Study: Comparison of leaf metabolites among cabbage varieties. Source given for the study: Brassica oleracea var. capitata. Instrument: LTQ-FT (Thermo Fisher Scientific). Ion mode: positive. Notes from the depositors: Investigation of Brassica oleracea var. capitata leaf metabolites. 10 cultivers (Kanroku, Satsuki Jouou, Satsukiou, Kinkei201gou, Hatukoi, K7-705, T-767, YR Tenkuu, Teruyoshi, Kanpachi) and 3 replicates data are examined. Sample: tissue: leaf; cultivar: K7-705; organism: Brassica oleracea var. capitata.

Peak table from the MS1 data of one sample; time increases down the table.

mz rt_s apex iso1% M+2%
418.018 1246 4.7e4 - -
235.180 1254 2.9e5 - -
437.149 1261 8.1e4 - -
839.260 1263 9.6e4 40 -
1080.355 1263 5.4e4 - -
869.271 1267 6.9e4 - -
236.184 1272 6.4e4 - -
235.180 1288 3.0e5 - -
236.184 1301 7.5e4 - -
469.353 1315 5.4e4 - -
235.180 1319 3.2e5 - -
236.184 1360 7.7e4 - -
496.131 1365 2.1e5 20 12
236.184 1365 7.2e4 - -
469.121 1365 5.3e4 - -
380.032 1373 1.4e5 - -
449.995 1373 4.8e4 - -
306.097 1375 4.2e5 8 -
611.187 1375 9.0e4 50 -
266.232 1375 5.3e4 - -
323.123 1377 4.4e5 18 -
628.213 1377 2.1e5 31 -
323.121 1377 1.0e5 18 -
914.370 1377 9.5e4 49 -
323.117 1377 7.2e4 15 -
306.094 1377 7.0e4 - -
306.091 1377 6.0e4 24 -
772.266 1398 5.0e5 39 9
772.227 1398 7.7e4 39 -
772.250 1398 7.1e4 29 -
531.170 1399 1.5e6 24 2
236.184 1402 7.2e4 - -
353.134 1404 1.2e5 - -
336.108 1404 8.9e4 - -
266.232 1404 5.9e4 - -
235.180 1417 3.3e5 23 -
501.160 1419 1.9e5 22 -
742.255 1419 1.0e5 36 -
380.032 1431 1.4e5 - -
405.060 1437 1.0e5 - -
235.180 1446 3.3e5 - -
531.170 1446 5.2e4 - -
457.206 1456 6.3e4 - -
379.038 1458 7.0e4 - -
235.180 1466 3.4e5 - -
469.353 1469 6.1e4 42 -
501.093 1471 2.6e5 - -
810.917 1479 2.0e5 - -
235.180 1488 3.4e5 23 -
378.035 1509 4.7e5 - -
540.612 1509 6.7e4 - -
737.228 1513 8.5e5 43 10
235.180 1513 3.5e5 23 -
978.323 1513 1.9e5 50 16
737.194 1513 1.2e5 37 8
737.244 1515 6.3e4 - -
266.232 1524 6.1e4 - -
235.180 1527 3.4e5 - -
707.218 1533 1.3e5 37 -
378.040 1538 4.7e4 - -
380.032 1542 1.5e5 21 14
235.180 1550 3.5e5 - -
533.065 1560 1.3e5 - -
235.180 1565 3.6e5 22 -
236.184 1583 8.2e4 - -
737.228 1604 1.1e5 43 -
236.184 1615 7.8e4 - -
379.038 1632 7.7e4 - -
236.184 1634 8.5e4 - -
380.032 1642 1.6e5 20 -
469.353 1642 6.0e4 47 -
378.039 1656 5.2e4 - -
235.180 1665 3.6e5 - -
266.232 1675 5.9e4 - -
235.180 1677 3.6e5 - -
609.269 1677 5.7e4 - -
235.180 1697 3.6e5 20 -
378.039 1700 4.9e4 - -
376.042 1700 4.8e4 - -
235.180 1710 3.6e5 - -
469.353 1710 6.7e4 - -
236.184 1729 7.8e4 - -
235.180 1743 3.6e5 - -
540.946 1754 7.1e4 - -
236.184 1765 8.5e4 - -
380.032 1768 1.6e5 - -
540.946 1768 6.5e4 - -
235.180 1772 3.8e5 - -
378.039 1782 4.8e4 - -
235.180 1786 3.8e5 - -
235.180 1808 3.7e5 23 -
380.032 1808 1.6e5 - -
236.184 1815 8.3e4 - -
377.041 1824 1.1e5 - -
235.180 1828 3.7e5 - -
235.180 1844 3.8e5 20 -
810.398 1844 5.7e4 - -
810.373 1846 4.9e4 - -
236.184 1851 8.6e4 - -
810.899 1853 5.0e4 - -
236.184 1868 8.1e4 - -
235.180 1886 3.9e5 22 -
376.042 1886 4.9e4 - -
811.418 1888 9.3e4 15 -
236.184 1906 9.0e4 - -
609.256 1906 8.2e4 - -
469.353 1908 6.5e4 - -
235.180 1912 4.1e5 - -
610.283 1917 2.0e5 - -
378.039 1921 5.4e4 - -
236.184 1923 8.9e4 - -
235.180 1933 4.0e5 - -
235.180 1943 3.9e5 - -
235.180 1951 4.0e5 - -
378.040 1965 5.3e4 - -
469.353 1990 7.7e4 - -
810.415 1992 2.4e5 - -
1120.728 1992 6.2e4 31 -
235.180 1998 4.0e5 - -
266.232 2006 5.1e4 - -
235.180 2014 4.2e5 - -
380.032 2014 1.7e5 - -
469.353 2022 7.6e4 - -
316.284 2030 7.2e4 - -
236.184 2032 9.7e4 - -
266.232 2032 4.9e4 - -
235.180 2050 4.1e5 - -
609.291 2060 5.0e4 - -
235.180 2070 4.2e5 18 -
376.043 2072 4.9e4 - -
481.674 2072 4.8e4 74 -
469.353 2074 6.6e4 - -
236.184 2080 1.1e5 - -
235.180 2090 4.4e5 - -
609.291 2090 4.9e4 - -
235.183 2096 7.0e4 - -
318.300 2102 9.4e4 - -
469.353 2116 6.3e4 - -
378.035 2122 5.8e5 - -
236.184 2124 9.9e4 - -
378.035 2130 5.9e5 - -
235.180 2140 4.5e5 - -
469.353 2142 6.7e4 - -
378.035 2148 5.8e5 - -
236.184 2154 1.1e5 - -
677.374 2158 7.3e4 30 -
694.400 2158 6.4e4 41 -
378.035 2164 6.0e5 14 31
377.041 2164 1.2e5 6 72
380.032 2172 1.8e5 21 -
469.353 2172 6.5e4 - -
380.032 2183 1.8e5 - -
540.946 2183 8.2e4 - -
376.042 2183 5.4e4 - -
235.180 2185 4.5e5 24 -
469.353 2185 6.5e4 - -
387.180 2187 1.3e5 17 -
504.259 2187 6.0e4 - -
404.206 2188 1.8e5 - -
762.211 2188 8.1e4 31 64
995.454 2188 5.0e4 60 -
790.379 2188 4.7e4 - -
266.232 2190 1.9e5 17 -
249.206 2190 6.4e4 - -
253.085 2195 2.5e6 - -
253.081 2195 4.3e5 - -
253.086 2200 5.0e6 18 1
505.164 2200 8.9e5 34 4
253.082 2200 8.6e5 17 4
254.085 2200 1.2e5 25 -
861.358 2200 5.0e4 57 -
937.559 2200 4.8e4 - -
726.360 2202 1.6e5 33 -
253.077 2202 5.0e4 - -
253.088 2204 5.1e5 6 12
253.090 2204 1.4e5 24 22
380.032 2205 1.8e5 - -
379.038 2205 8.4e4 20 -
377.041 2212 1.2e5 6 -
378.035 2214 6.1e5 - -
518.324 2217 6.9e4 - -
235.180 2227 4.6e5 23 -
476.277 2233 5.0e4 - -
380.032 2235 1.9e5 - -
609.280 2243 6.8e5 - -
235.180 2243 4.7e5 24 -
378.035 2247 6.2e5 - -
377.041 2247 1.2e5 - -
235.180 2251 4.7e5 - -
518.324 2253 1.2e5 17 -
376.043 2253 5.8e4 19 -
236.184 2257 1.0e5 - -
469.353 2259 6.8e4 - -
236.184 2263 1.1e5 - -
378.035 2286 6.1e5 - -
380.032 2288 1.8e5 - -
377.041 2304 1.1e5 - -
235.180 2307 4.7e5 - -
266.232 2307 5.4e4 - -
377.041 2313 1.1e5 - -
378.035 2315 6.3e5 - -
235.180 2319 4.9e5 - -
1119.726 2324 1.7e5 - -
236.184 2332 1.2e5 - -
378.035 2345 6.0e5 16 -
235.180 2359 5.0e5 - -
380.032 2366 1.9e5 - -
236.184 2370 1.1e5 - -
338.341 2370 7.3e4 - -
469.353 2372 6.1e4 - -
378.035 2376 6.6e5 - -
380.032 2378 1.9e5 18 -
235.180 2380 4.8e5 - -
338.342 2397 7.9e4 23 -
520.340 2397 7.1e4 25 -
378.035 2399 6.3e5 - -
377.041 2399 1.2e5 8 -
235.180 2403 5.1e5 - -
378.035 2422 6.5e5 14 29
236.184 2422 1.2e5 - -
432.238 2430 3.2e5 20 -
415.211 2430 2.3e5 23 -
532.290 2430 1.4e5 30 -
790.242 2430 1.3e5 40 87
846.443 2430 7.4e4 59 -
1023.485 2430 4.9e4 61 -
378.035 2438 6.4e5 - -
834.522 2438 5.7e4 - -
850.545 2442 5.5e4 - -
380.032 2446 1.8e5 - -
338.342 2446 6.8e4 29 -
469.353 2450 5.3e4 - -
236.184 2453 1.2e5 - -
599.409 2453 5.5e4 48 -
378.035 2457 6.3e5 - -
380.032 2457 1.9e5 19 17
235.180 2459 5.2e5 - -
284.331 2465 6.0e4 - -
380.032 2469 1.9e5 - -
236.184 2469 1.1e5 - -
378.035 2471 6.4e5 - -
454.293 2477 6.2e4 - -
235.180 2479 5.0e5 - -
380.032 2479 1.8e5 - -
378.035 2487 6.4e5 - -
235.180 2487 5.2e5 - -
833.518 2487 1.1e5 - -
726.360 2491 7.1e4 39 -
469.353 2491 5.1e4 - -
377.041 2497 1.2e5 - -
702.507 2501 9.9e4 - -
378.035 2507 6.8e5 - -
380.032 2507 1.9e5 - -
496.340 2511 9.9e4 23 -
236.184 2515 9.7e4 - -
235.180 2521 5.3e5 - -
379.038 2521 9.8e4 23 -
380.032 2523 1.9e5 - -
236.184 2539 9.7e4 - -
378.035 2545 6.9e5 13 30
235.180 2545 5.5e5 22 -
540.612 2545 1.1e5 11 -
726.507 2547 8.1e4 - -
583.415 2547 5.8e4 41 -
235.180 2553 5.6e5 - -
378.035 2565 6.6e5 - -
235.180 2565 5.0e5 - -
621.271 2569 4.7e4 - -
708.468 2571 8.7e4 - -
380.032 2576 2.0e5 20 -
685.480 2578 3.1e5 - -
379.038 2578 9.4e4 - -
235.180 2580 5.3e5 22 -
686.484 2590 1.2e5 - -
704.523 2592 5.5e4 - -
377.041 2598 1.4e5 6 70
728.523 2598 5.3e4 - -
235.180 2600 5.2e5 - -
235.180 2612 5.6e5 22 -
709.481 2618 1.9e5 36 -
378.035 2620 7.1e5 - -
380.032 2620 2.1e5 - -
724.492 2624 8.7e4 39 -
712.500 2626 7.5e4 - -
380.032 2628 2.0e5 - -
1120.729 2628 6.8e4 - -
236.184 2636 1.1e5 - -
1118.723 2641 2.4e5 - -
378.035 2643 7.1e5 14 27
235.180 2643 5.3e5 - -
954.616 2643 2.7e5 54 15
937.590 2649 6.0e4 52 -
775.537 2651 9.0e4 49 21
377.041 2653 1.3e5 - -
613.483 2655 3.0e5 34 -
380.032 2657 2.0e5 - -
236.184 2661 1.0e5 - -
377.041 2665 1.3e5 - -
716.568 2677 1.1e5 - -
378.035 2681 7.1e5 - -
380.032 2681 2.0e5 22 -
717.571 2687 4.6e4 - -
380.032 2689 2.0e5 - -
687.496 2689 1.4e5 - -
713.512 2694 7.7e4 - -
377.041 2698 1.2e5 - -
711.496 2702 1.4e5 - -
380.032 2708 2.0e5 - -
236.184 2708 1.3e5 - -
688.499 2708 5.6e4 - -
707.464 2712 2.1e5 - -
377.041 2712 1.4e5 - -
378.035 2720 6.8e5 - -
235.180 2730 5.5e5 - -
380.032 2732 2.1e5 18 -
378.035 2742 6.6e5 - -
235.180 2742 5.5e5 3 -
1132.740 2744 4.9e4 - -
380.032 2752 2.0e5 - -
236.184 2754 1.1e5 6 -
377.041 2764 1.2e5 - -
378.035 2772 7.4e5 - -
235.180 2772 5.5e5 19 -
380.032 2772 2.2e5 18 15
377.041 2772 1.3e5 - -
235.180 2784 5.7e5 - -
380.032 2784 2.2e5 - -
377.041 2784 1.4e5 - -
236.184 2790 1.3e5 5 -
1103.704 2798 5.2e4 - -
380.032 2802 2.1e5 - -
235.180 2812 5.8e5 - -
756.555 2820 4.9e4 - -
540.612 2822 8.2e4 - -
378.035 2836 7.1e5 14 31
235.180 2842 5.8e5 - -
379.038 2848 1.0e5 - -
540.947 2848 5.7e4 - -
380.032 2852 2.0e5 - -
378.035 2858 7.4e5 - -
235.180 2858 6.0e5 - -
380.032 2858 2.3e5 - -
554.176 2860 5.0e4 - -
378.035 2870 7.4e5 - -
377.041 2870 1.4e5 - -
378.035 2880 7.1e5 - -
716.568 2882 3.3e5 42 8
236.184 2884 1.4e5 - -
235.180 2890 5.7e5 - -
380.032 2894 2.1e5 21 -
378.035 2896 7.1e5 - -
378.035 2902 7.3e5 - -
380.032 2902 2.1e5 - -
236.184 2902 1.3e5 - -
540.947 2914 4.9e4 - -
380.032 2929 2.1e5 - -
235.180 2942 6.1e5 - -
380.032 2942 2.2e5 22 14
379.038 2946 1.0e5 - -
236.184 2948 1.2e5 - -
378.035 2964 7.3e5 - -
540.612 2964 5.0e4 - -
769.487 2973 5.7e4 - -
378.035 2975 7.8e5 - -
235.180 2975 5.9e5 18 -
585.451 2975 3.5e5 34 -
236.184 2975 1.4e5 - -
747.505 2975 1.0e5 55 18
764.531 2979 2.5e5 54 17
380.032 2981 2.2e5 - -
336.326 2986 5.0e4 - -
235.180 2988 6.0e5 22 -
380.032 2990 2.3e5 20 15
379.038 2990 1.1e5 - -
540.612 3000 4.8e4 - -
236.184 3002 1.3e5 - -
628.195 3004 5.3e4 - -
379.038 3006 1.0e5 - -
380.032 3011 2.3e5 22 3
377.041 3013 1.5e5 - -
235.180 3015 6.1e5 22 -
379.038 3015 1.1e5 - -
732.562 3019 6.8e5 39 7
378.030 3023 1.0e5 - -
378.035 3027 8.6e5 - -
235.180 3027 6.0e5 - -
377.041 3027 1.6e5 - -
381.035 3027 4.8e4 13 -
235.180 3040 6.3e5 - -
378.035 3042 8.2e5 - -
236.184 3057 1.4e5 7 -
376.042 3057 9.6e4 - -
1083.688 3057 4.8e4 - -
235.180 3068 6.6e5 22 -
378.035 3070 8.8e5 13 30
235.180 3074 6.2e5 - -
732.562 3074 3.9e5 40 7
376.043 3091 9.8e4 - -
381.035 3091 5.5e4 - -
308.000 3091 4.7e4 - -
